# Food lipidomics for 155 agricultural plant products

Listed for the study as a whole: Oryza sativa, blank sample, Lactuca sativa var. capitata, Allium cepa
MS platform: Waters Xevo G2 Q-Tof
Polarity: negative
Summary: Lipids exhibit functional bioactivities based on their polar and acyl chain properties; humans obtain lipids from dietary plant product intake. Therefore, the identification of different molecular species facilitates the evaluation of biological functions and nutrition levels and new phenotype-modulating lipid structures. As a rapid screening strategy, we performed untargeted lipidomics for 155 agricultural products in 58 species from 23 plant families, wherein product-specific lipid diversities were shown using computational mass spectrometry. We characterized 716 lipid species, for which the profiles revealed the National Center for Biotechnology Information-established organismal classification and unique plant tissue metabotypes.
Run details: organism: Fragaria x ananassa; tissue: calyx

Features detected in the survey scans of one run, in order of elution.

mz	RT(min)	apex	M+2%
976.765	7.75	2.0e2	-
324.712	7.75	1.3e2	-
322.718	7.76	4.3e2	-
300.209	7.76	1.9e2	-
669.443	7.76	4.3e2	-
219.849	7.76	2.1e2	-
109.040	7.77	6.3e2	-
991.762	7.77	3.6e2	-
134.036	7.77	2.2e2	-
148.048	7.77	2.1e2	-
157.051	7.77	1.3e2	-
693.447	7.77	3.9e2	-
697.480	7.77	2.3e2	-
984.748	7.77	1.1e2	-
142.881	7.78	6.3e2	-
583.505	7.78	1.4e2	-
102.935	7.78	1.1e2	-
944.795	7.78	1.0e2	-
139.006	7.78	2.2e2	-
862.679	7.79	5.7e2	-
106.040	7.79	1.5e2	-
864.701	7.79	1.0e2	-
691.429	7.79	3.0e2	-
146.965	7.79	2.6e2	-
989.782	7.80	3.8e2	-
954.715	7.80	1.5e2	-
863.686	7.80	4.5e2	-
963.757	7.80	2.5e2	-
862.671	7.81	4.8e2	-
693.458	7.81	3.8e2	-
324.710	7.81	1.6e2	-
976.808	7.81	2.8e2	-
187.943	7.81	1.4e2	-
120.057	7.82	1.6e2	-
691.657	7.82	2.3e2	-
698.475	7.82	1.8e2	-
1011.797	7.84	2.8e2	-
144.884	7.84	2.6e2	-
671.459	7.84	2.6e2	-
975.830	7.84	2.2e2	-
916.758	7.85	3.6e2	-
641.575	7.85	3.2e2	-
535.550	7.85	2.1e2	-
692.444	7.86	1.1e2	-
299.195	7.87	6.0e2	-
176.846	7.88	5.1e2	-
976.777	7.88	3.1e2	-
243.903	7.88	1.2e2	-
216.880	7.88	1.1e2	-
751.622	7.88	4.0e2	-
159.888	7.88	1.0e2	-
499.415	7.89	2.8e2	-
916.738	7.89	1.8e2	-
123.057	7.89	1.6e2	-
1004.845	7.90	2.1e2	-
199.803	7.90	1.3e2	-
663.639	7.91	5.9e2	-
130.041	7.91	3.3e2	-
142.880	7.91	2.6e2	-
993.794	7.91	1.8e2	-
975.766	7.92	6.7e2	-
219.848	7.92	4.4e2	-
1019.803	7.92	2.3e2	-
124.055	7.92	1.3e2	-
180.844	7.92	5.0e2	-
664.631	7.92	3.5e2	-
947.775	7.92	1.8e2	-
693.449	7.92	3.2e2	-
1005.821	7.93	1.3e2	-
182.833	7.93	2.2e2	-
322.709	7.93	2.1e2	-
138.021	7.93	2.0e2	-
121.041	7.94	5.5e2	-
875.757	7.94	2.5e2	-
694.455	7.94	1.8e2	-
134.896	7.94	1.1e2	-
123.051	7.94	1.0e2	-
1017.816	7.95	4.4e2	-
300.200	7.95	2.2e2	-
961.747	7.95	1.9e2	-
945.774	7.95	1.8e2	-
671.478	7.96	2.9e2	-
664.635	7.96	2.3e2	-
135.041	7.96	1.6e2	-
670.455	7.96	1.4e2	-
109.041	7.96	6.6e2	-
876.776	7.96	2.3e2	-
1020.816	7.96	1.5e2	-
134.042	7.96	1.2e2	-
136.050	7.97	1.7e2	-
293.172	7.97	1.3e2	-
219.844	7.97	4.5e2	-
1018.827	7.97	4.0e2	-
320.715	7.97	2.3e2	-
485.287	7.97	1.2e2	-
693.460	7.97	5.1e2	-
691.427	7.97	3.0e2	-
1003.850	7.97	1.3e2	-
1018.842	7.98	4.6e2	-
695.460	7.98	4.1e2	-
975.766	7.98	1.8e2	-
146.967	7.99	2.0e2	-
893.775	7.99	4.1e2	-
971.786	7.99	3.2e2	-
299.198	7.99	5.4e2	-
697.480	7.99	2.8e2	-
990.791	8.00	5.2e2	-
669.456	8.00	2.5e2	-
756.457	8.00	1.4e2	-
144.879	8.00	5.0e2	-
182.839	8.00	1.7e2	-
876.746	8.01	2.2e2	-
109.041	8.01	6.2e2	-
142.883	8.01	3.8e2	-
195.810	8.01	3.4e2	-
199.807	8.01	2.7e2	-
324.714	8.01	1.5e2	-
119.026	8.02	1.6e2	-
695.472	8.02	3.1e2	-
671.464	8.02	2.4e2	-
320.714	8.03	2.1e2	-
121.042	8.03	1.1e2	-
893.755	8.03	4.1e2	-
672.464	8.03	2.7e2	-
1017.826	8.04	5.5e2	-
748.616	8.04	3.3e2	-
1034.803	8.04	2.5e2	-
286.755	8.04	1.8e2	-
693.447	8.04	4.3e2	-
875.755	8.04	1.5e2	-
145.049	8.04	1.2e2	-
1035.810	8.04	3.4e2	-
1018.815	8.05	4.6e2	-
321.901	8.05	1.3e2	-
1007.785	8.06	6.3e2	-
691.430	8.06	3.3e2	-
559.474	8.06	3.2e2	-
993.804	8.06	2.3e2	-
1033.802	8.06	1.8e2	-
982.769	8.07	5.6e2	-
1103.740	8.07	3.2e2	-
199.804	8.07	1.7e2	-
1020.813	8.07	2.8e2	-
1004.805	8.08	3.4e2	-
162.839	8.08	1.5e2	-
1027.794	8.09	3.7e2	-
137.010	8.09	1.9e2	-
1028.805	8.10	3.9e2	-
691.446	8.10	2.4e2	-
1042.731	8.10	2.0e2	-
211.076	8.11	4.0e2	-
1017.791	8.11	2.7e2	-
1009.782	8.11	2.4e2	-
973.795	8.11	2.0e2	-
1003.798	8.12	4.6e2	-
945.774	8.13	3.8e2	-
1057.744	8.13	1.4e2	-
921.782	8.15	5.1e2	-
144.882	8.15	3.9e2	-
1019.786	8.16	3.4e2	-
219.844	8.16	4.5e2	-
951.513	8.16	2.2e2	-
124.049	8.16	2.2e2	-
133.018	8.16	1.8e2	-
195.815	8.17	4.0e2	-
146.966	8.17	4.0e2	-
137.037	8.17	2.3e2	-
109.040	8.17	6.8e2	-
1050.848	8.17	1.7e2	-
670.441	8.17	1.4e2	-
199.802	8.18	1.7e2	-
1031.822	8.18	1.6e2	-
106.039	8.19	2.4e2	-
197.808	8.19	6.3e2	-
1004.847	8.19	3.3e2	-
144.880	8.19	3.0e2	-
146.960	8.19	2.3e2	-
691.453	8.19	2.6e2	-
162.841	8.19	1.8e2	-
144.926	8.19	1.6e2	-
146.969	8.20	2.1e2	-
121.040	8.20	1.2e2	-
199.803	8.21	1.7e2	-
137.034	8.22	1.9e2	-
124.054	8.22	1.2e2	-
173.118	8.22	1.4e2	-
135.042	8.22	1.1e2	-
670.456	8.23	3.4e2	-
320.714	8.23	3.3e2	-
1004.868	8.23	2.0e2	-
148.047	8.23	1.2e2	-
299.205	8.23	6.1e2	-
698.479	8.23	1.8e2	-
157.972	8.23	1.4e2	-
990.776	8.24	4.4e2	-
943.779	8.24	5.1e2	-
980.742	8.24	2.3e2	-
991.795	8.24	2.2e2	-
142.880	8.24	4.5e2	-
1035.814	8.24	3.3e2	-
1003.785	8.24	2.5e2	-
221.843	8.24	1.5e2	-
136.053	8.24	1.3e2	-
938.531	8.25	2.1e2	-
150.067	8.25	1.4e2	-
195.810	8.25	3.6e2	-
144.881	8.25	3.5e2	-
979.756	8.25	1.7e2	-
981.749	8.25	1.7e2	-
1034.806	8.26	4.6e2	-
199.803	8.26	2.1e2	-
226.902	8.26	1.0e2	-
1007.779	8.26	6.9e2	-
180.838	8.26	6.3e2	-
133.015	8.26	2.1e2	-
221.838	8.26	1.4e2	-
988.846	8.26	1.1e2	-
1009.797	8.27	3.9e2	-
979.746	8.27	2.5e2	-
324.711	8.27	1.3e2	-
109.040	8.27	6.9e2	-
142.885	8.27	2.3e2	-
748.605	8.27	1.7e2	-
1063.834	8.27	1.3e2	-
101.935	8.27	2.4e2	-
993.755	8.27	1.1e2	-
693.448	8.28	4.2e2	-
921.786	8.28	2.6e2	-
697.476	8.28	1.7e2	-
211.077	8.28	1.3e2	-
243.904	8.28	1.3e2	-
322.720	8.29	3.2e2	-
1020.848	8.29	2.2e2	-
1037.817	8.29	1.1e2	-
949.758	8.29	1.1e2	-
1034.805	8.29	6.2e2	-
1004.804	8.29	4.6e2	-
973.811	8.29	4.5e2	-
1008.764	8.29	3.4e2	-
299.207	8.29	2.9e2	-
943.778	8.29	2.8e2	-
1056.824	8.29	2.4e2	-
134.036	8.29	2.1e2	-
670.452	8.29	1.8e2	-
221.841	8.29	1.3e2	-
1021.783	8.29	1.0e2	-
320.711	8.30	2.7e2	-
1011.789	8.30	2.1e2	-
106.042	8.30	1.6e2	-
119.947	8.30	1.4e2	-
201.959	8.30	1.7e2	-
226.893	8.30	1.6e2	-
130.042	8.30	1.0e2	-
1020.767	8.31	3.4e2	-
195.813	8.31	3.2e2	-
144.881	8.31	3.0e2	-
697.482	8.31	2.8e2	-
1008.794	8.32	5.1e2	-
1047.825	8.32	1.8e2	-
299.202	8.32	6.9e2	-
197.808	8.32	4.5e2	-
698.477	8.32	1.6e2	-
159.975	8.32	1.3e2	-
320.718	8.33	4.4e2	-
691.436	8.33	3.4e2	-
136.050	8.33	1.8e2	-
699.496	8.33	1.8e2	-
322.713	8.33	4.1e2	-
974.792	8.33	4.0e2	-
319.228	8.33	2.7e2	-
221.844	8.34	2.5e2	-
669.450	8.34	4.7e2	-
1004.800	8.34	2.9e2	-
187.940	8.34	2.5e2	-
146.966	8.34	2.2e2	-
142.885	8.35	2.0e2	-
671.452	8.35	4.3e2	-
199.804	8.35	2.6e2	-
123.058	8.35	1.5e2	-
144.885	8.35	4.6e2	-
671.468	8.35	2.8e2	-
187.947	8.35	1.1e2	-
197.806	8.36	4.2e2	-
199.809	8.37	1.6e2	-
124.058	8.37	1.3e2	-
989.771	8.37	5.8e2	-
695.464	8.37	4.1e2	-
949.781	8.37	3.6e2	-
255.819	8.37	2.7e2	-
121.041	8.37	2.1e2	-
115.003	8.37	1.9e2	-
904.784	8.37	5.4e2	-
1019.823	8.37	1.9e2	-
134.036	8.37	1.2e2	-
950.801	8.38	2.0e2	-
967.765	8.38	1.2e2	-
948.783	8.39	3.4e2	-
692.444	8.39	2.0e2	-
322.712	8.39	5.2e2	-
127.050	8.39	2.6e2	-
145.050	8.39	1.7e2	-
918.739	8.39	1.7e2	-
957.757	8.40	2.5e2	-
219.850	8.40	3.0e2	-
985.780	8.40	2.6e2	-
699.491	8.40	2.1e2	-
696.452	8.40	1.8e2	-
231.937	8.40	1.6e2	-
951.499	8.41	2.0e2	-
187.941	8.41	1.5e2	-
672.461	8.41	1.5e2	-
923.794	8.41	7.0e2	-
106.041	8.41	2.8e2	-
142.881	8.41	2.7e2	-
993.789	8.42	2.3e2	-
958.777	8.42	1.1e2	-
144.882	8.43	3.7e2	-
1047.874	8.43	3.3e2	-
139.008	8.43	2.4e2	-
697.484	8.43	1.6e2	-
120.056	8.43	1.1e2	-
1032.832	8.43	1.1e2	-
195.810	8.43	4.7e2	-
693.444	8.44	4.8e2	-
136.055	8.44	1.7e2	-
322.719	8.44	2.3e2	-
300.200	8.44	2.1e2	-
257.816	8.45	1.2e2	-
999.834	8.45	3.2e2	-
904.779	8.45	2.3e2	-
159.977	8.45	2.2e2	-
1021.799	8.46	3.5e2	-
134.896	8.46	2.5e2	-
106.040	8.46	2.6e2	-
146.968	8.46	2.4e2	-
157.933	8.47	1.2e2	-
182.840	8.47	1.1e2	-
809.742	8.47	3.8e2	-
1020.838	8.47	2.8e2	-
1032.813	8.47	2.1e2	-
133.016	8.48	4.9e2	-
670.452	8.48	2.0e2	-
1010.784	8.49	4.6e2	-
1031.828	8.49	3.0e2	-
322.716	8.49	2.5e2	-
691.419	8.49	2.3e2	-
320.717	8.49	1.9e2	-
167.881	8.50	1.2e2	-
1056.822	8.50	5.7e2	-
144.882	8.50	3.8e2	-
430.632	8.50	1.7e2	-
921.795	8.51	3.8e2	-
195.807	8.51	3.1e2	-
971.792	8.51	3.7e2	-
146.964	8.51	3.0e2	-
1085.797	8.51	2.4e2	-
322.710	8.51	2.3e2	-
1037.832	8.51	1.3e2	-
1021.822	8.51	1.1e2	-
697.479	8.51	2.5e2	-
146.879	8.51	1.0e2	-
142.881	8.52	4.3e2	-
691.434	8.52	3.6e2	-
320.712	8.52	2.4e2	-
1047.813	8.52	2.1e2	-
219.845	8.52	2.1e2	-
324.712	8.52	1.5e2	-
1020.818	8.53	6.4e2	-
1071.823	8.53	1.2e2	-
1036.808	8.53	6.8e2	-
1132.798	8.53	2.0e2	-
693.444	8.54	3.1e2	-
124.054	8.54	1.7e2	-
972.816	8.54	2.8e2	-
159.972	8.54	2.5e2	-
133.013	8.54	2.0e2	-
123.053	8.54	1.7e2	-
121.031	8.54	1.6e2	-
672.468	8.54	1.4e2	-
691.435	8.55	4.2e2	-
951.822	8.55	2.4e2	-
1056.841	8.55	2.3e2	-
903.778	8.55	1.4e2	-
693.438	8.56	1.9e2	-
527.454	8.56	1.2e2	-
1012.810	8.57	1.2e2	-
671.462	8.57	2.7e2	-
187.941	8.57	1.9e2	-
783.721	8.57	1.4e2	-
121.040	8.58	2.3e2	-
182.839	8.58	1.5e2	-
1047.839	8.58	2.6e2	-
130.041	8.58	1.9e2	-
949.815	8.59	6.6e2	-
299.204	8.59	6.0e2	-
816.679	8.59	5.0e2	-
693.451	8.59	4.1e2	-
671.473	8.59	3.5e2	-
698.482	8.59	1.5e2	-
319.228	8.59	1.7e2	-
